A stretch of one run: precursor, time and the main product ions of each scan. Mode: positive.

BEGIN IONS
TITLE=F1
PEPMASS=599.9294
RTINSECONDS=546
255.232 100
87.045 99
599.929 92
227.203 58
228.220 40
256.225 39
263.248 37
222.144 35
235.251 32
309.929 29
215.014 27
203.130 27
525.385 27
123.118 25
207.129 25
302.202 24
343.347 24
111.083 23
137.105 23
234.181 22
297.287 22
233.174 22
244.167 22
403.272 22
291.206 21
537.214 21
578.543 21
589.934 21
END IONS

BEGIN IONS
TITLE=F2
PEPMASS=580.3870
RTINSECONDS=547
580.390 100
255.234 35
227.198 26
81.033 23
117.092 22
578.413 16
577.384 13
324.303 12
282.275 11
577.908 10
311.235 9
204.156 8
215.146 8
393.211 8
412.365 8
561.477 8
401.400 8
115.076 7
256.232 7
280.861 7
302.209 7
323.311 7
349.267 7
577.261 7
578.484 6
311.316 6
243.079 6
451.382 6
END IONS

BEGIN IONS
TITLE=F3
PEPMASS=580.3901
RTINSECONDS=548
580.391 100
227.202 34
255.230 32
117.090 27
310.315 24
175.138 24
283.262 15
228.203 13
233.181 11
577.404 11
342.908 10
535.519 10
244.209 10
108.087 10
137.106 10
256.997 9
282.282 9
578.420 9
187.118 9
199.139 8
215.130 8
467.314 8
137.138 8
125.140 7
256.239 7
281.268 7
324.285 7
406.089 7
END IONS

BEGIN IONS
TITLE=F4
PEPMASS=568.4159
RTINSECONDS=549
282.281 100
565.566 96
310.313 91
566.573 37
281.297 23
283.284 22
311.313 19
327.337 16
309.327 13
299.309 12
117.091 9
233.177 6
312.316 4
END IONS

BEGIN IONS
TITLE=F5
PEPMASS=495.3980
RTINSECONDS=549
98.985 100
435.357 30
267.173 15
436.362 9
268.179 7
255.234 6
END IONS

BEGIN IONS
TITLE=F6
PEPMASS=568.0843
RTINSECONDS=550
282.282 100
310.312 98
565.566 86
566.570 39
311.314 25
299.310 24
281.296 21
309.328 20
327.336 20
283.284 20
117.092 13
175.133 8
227.203 7
312.319 5
328.338 4
END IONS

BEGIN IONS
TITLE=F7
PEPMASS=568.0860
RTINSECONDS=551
282.281 100
310.311 99
565.567 71
566.573 40
299.305 23
311.314 20
327.339 18
309.328 14
283.285 13
281.294 11
117.091 5
204.160 4
END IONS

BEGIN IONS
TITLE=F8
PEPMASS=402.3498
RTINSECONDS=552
402.354 100
137.062 38
177.092 32
163.079 18
136.054 12
331.224 10
191.106 8
399.311 8
300.172 7
171.109 6
232.974 5
139.069 5
149.060 5
138.065 5
143.088 5
220.146 5
400.313 4
207.136 4
333.198 4
END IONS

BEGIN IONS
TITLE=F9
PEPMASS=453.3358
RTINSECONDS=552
187.037 100
453.332 81
117.092 12
435.356 12
436.361 9
270.216 9
139.029 8
149.101 8
244.128 8
145.083 7
357.310 6
450.442 6
381.348 6
384.201 6
451.224 6
98.985 6
267.164 6
451.265 6
437.248 5
126.100 5
383.186 5
285.095 5
351.298 4
END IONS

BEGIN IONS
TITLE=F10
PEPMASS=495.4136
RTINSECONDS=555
98.985 100
435.362 26
267.171 22
187.042 11
116.996 10
454.337 10
495.409 10
453.335 7
493.396 5
493.520 5
100.986 5
285.195 5
493.143 4
END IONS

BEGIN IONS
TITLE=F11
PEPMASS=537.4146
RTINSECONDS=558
537.415 100
282.283 12
283.283 4
281.296 3
198.909 3
255.232 2
87.046 2
161.087 2
365.714 2
181.190 1
245.198 1
101.072 1
161.134 1
185.166 1
250.215 1
311.298 1
333.097 1
84.089 1
249.132 1
535.274 1
270.174 1
327.202 1
298.265 1
445.069 1
97.064 1
200.906 1
220.015 1
365.193 1
END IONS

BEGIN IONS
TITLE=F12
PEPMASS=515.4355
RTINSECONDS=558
227.203 100
85.100 13
199.174 11
228.205 10
160.126 8
512.503 7
290.296 7
176.951 6
81.052 6
315.275 6
327.209 6
513.516 5
276.209 5
478.408 5
513.367 5
467.401 5
268.177 5
273.182 4
353.122 4
362.307 4
496.114 4
END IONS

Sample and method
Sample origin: Homo sapiens
Instrument: maXis
Study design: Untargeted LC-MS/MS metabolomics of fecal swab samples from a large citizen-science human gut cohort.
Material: feces
Extract: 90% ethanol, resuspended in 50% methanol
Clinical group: unhealthy (not otherwise specified)
Project: AmericanGut3K dataset
Keywords: Fecal
